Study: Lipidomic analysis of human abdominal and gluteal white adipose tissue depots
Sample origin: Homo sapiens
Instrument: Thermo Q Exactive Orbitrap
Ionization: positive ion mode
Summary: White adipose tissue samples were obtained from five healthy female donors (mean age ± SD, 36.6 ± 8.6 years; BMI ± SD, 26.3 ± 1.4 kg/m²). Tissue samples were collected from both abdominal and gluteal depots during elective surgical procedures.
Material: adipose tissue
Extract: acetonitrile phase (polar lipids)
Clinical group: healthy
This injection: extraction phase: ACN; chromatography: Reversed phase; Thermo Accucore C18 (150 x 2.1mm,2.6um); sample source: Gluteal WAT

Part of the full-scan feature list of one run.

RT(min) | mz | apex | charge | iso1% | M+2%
9.61 | 590.600 | 1.0e5 | - | - | -
9.61 | 353.269 | 6.2e4 | - | - | -
9.66 | 675.415 | 1.0e5 | - | - | -
9.66 | 504.860 | 8.9e4 | - | - | -
9.66 | 644.495 | 7.7e4 | - | - | -
9.66 | 354.895 | 7.3e4 | - | - | -
9.66 | 702.865 | 7.0e4 | - | - | -
9.75 | 862.625 | 5.5e5 | - | - | -
9.75 | 898.554 | 4.9e5 | 1 | 55 | -
9.75 | 814.573 | 3.8e5 | 1 | 57 | -
9.75 | 808.664 | 2.4e5 | - | - | -
9.75 | 798.600 | 2.2e5 | - | - | -
9.75 | 922.477 | 1.6e5 | - | - | -
9.75 | 682.599 | 6.9e4 | - | - | -
9.79 | 755.038 | 5.8e5 | - | - | -
9.79 | 769.053 | 5.3e5 | - | - | -
9.79 | 778.573 | 5.1e5 | 1 | 42 | -
9.79 | 854.490 | 4.0e5 | 1 | 52 | -
9.79 | 754.061 | 3.7e5 | - | - | -
9.79 | 603.535 | 3.4e5 | - | - | -
9.79 | 846.542 | 3.4e5 | - | - | -
9.79 | 702.541 | 2.8e5 | - | - | -
9.79 | 817.558 | 2.5e5 | - | - | -
9.79 | 774.543 | 2.0e5 | - | - | -
9.79 | 864.509 | 1.9e5 | - | - | -
9.79 | 813.497 | 1.9e5 | - | - | -
9.79 | 845.506 | 1.7e5 | - | - | -
9.79 | 852.503 | 1.2e5 | - | - | -
9.79 | 851.505 | 1.1e5 | - | - | -
9.79 | 390.322 | 1.1e5 | - | - | -
9.84 | 861.532 | 5.0e5 | 1 | 25 | -
9.84 | 778.063 | 3.3e5 | - | - | -
9.84 | 828.615 | 2.9e5 | 1 | 32 | -
9.84 | 940.527 | 2.8e5 | - | - | -
9.84 | 739.597 | 2.5e5 | - | - | -
9.84 | 804.629 | 2.2e5 | - | - | -
9.84 | 929.520 | 2.0e5 | - | - | -
9.84 | 863.513 | 1.7e5 | - | - | -
9.84 | 856.582 | 1.7e5 | 1 | 57 | -
9.84 | 812.493 | 1.6e5 | - | - | -
9.84 | 571.461 | 1.1e5 | - | - | -
9.84 | 654.568 | 8.4e4 | - | - | -
9.88 | 510.489 | 2.7e5 | - | - | -
9.88 | 906.607 | 2.1e5 | - | - | -
9.92 | 385.347 | 4.7e5 | - | - | -
9.92 | 850.786 | 1.1e5 | - | - | -
9.97 | 558.487 | 5.5e5 | - | - | -
9.97 | 806.061 | 4.0e5 | 1 | 62 | -
9.97 | 527.435 | 1.2e5 | - | - | -
9.97 | 802.561 | 1.2e5 | - | - | -
9.97 | 328.248 | 1.0e5 | - | - | -
9.97 | 864.764 | 9.5e4 | - | - | -
10.01 | 864.517 | 4.0e5 | - | - | -
10.01 | 891.545 | 2.9e5 | 1 | 52 | -
10.01 | 757.053 | 2.8e5 | - | - | -
10.01 | 942.544 | 2.1e5 | - | - | -
10.01 | 1052.501 | 1.7e5 | - | - | -
10.01 | 363.293 | 1.5e5 | - | - | -
10.01 | 950.803 | 1.1e5 | - | - | -
10.01 | 421.336 | 8.1e4 | - | - | -
10.06 | 838.559 | 4.8e5 | - | - | -
10.06 | 984.514 | 3.8e5 | 1 | 60 | -
10.06 | 1159.333 | 3.7e5 | - | - | -
10.06 | 878.521 | 3.6e5 | - | - | -
10.06 | 771.065 | 3.2e5 | - | - | -
10.06 | 710.514 | 3.0e5 | - | - | -
10.06 | 757.899 | 2.9e5 | - | - | -
10.06 | 906.497 | 2.3e5 | - | - | -
10.06 | 255.232 | 1.1e5 | - | - | -
10.10 | 836.543 | 5.9e5 | 1 | 71 | -
10.10 | 522.598 | 4.8e5 | 1 | 41 | -
10.10 | 784.487 | 4.0e5 | - | - | -
10.10 | 900.504 | 3.4e5 | 1 | 56 | -
10.10 | 816.563 | 2.8e5 | - | - | -
10.10 | 858.522 | 1.8e5 | - | - | -
10.10 | 526.362 | 1.6e5 | - | - | -
10.10 | 881.500 | 1.3e5 | - | - | -
10.10 | 647.383 | 1.0e5 | - | - | -
10.15 | 776.544 | 4.3e5 | 1 | 45 | -
10.15 | 273.185 | 9.6e4 | - | - | -
10.19 | 818.567 | 2.5e5 | - | - | -
10.19 | 358.368 | 1.0e5 | - | - | -
10.19 | 343.132 | 1.0e5 | - | - | -
10.19 | 659.983 | 8.5e4 | - | - | -
10.19 | 336.311 | 8.1e4 | - | - | -
10.24 | 756.591 | 3.0e5 | 1 | 49 | -
10.24 | 700.575 | 2.0e5 | - | - | -
10.24 | 447.904 | 1.8e5 | - | - | -
10.24 | 368.883 | 1.1e5 | - | - | -
10.24 | 270.978 | 9.4e4 | - | - | -
10.24 | 324.217 | 9.2e4 | - | - | -
10.24 | 279.180 | 8.2e4 | - | - | -
10.24 | 251.000 | 7.4e4 | - | - | -
10.29 | 730.575 | 5.3e5 | 1 | 61 | -
10.29 | 764.520 | 4.6e5 | 1 | 42 | -
10.29 | 519.439 | 1.6e5 | - | - | -
10.29 | 824.614 | 1.3e5 | - | - | -
10.29 | 629.554 | 1.3e5 | - | - | -
10.29 | 351.100 | 1.3e5 | - | - | -
10.29 | 573.492 | 7.2e4 | - | - | -
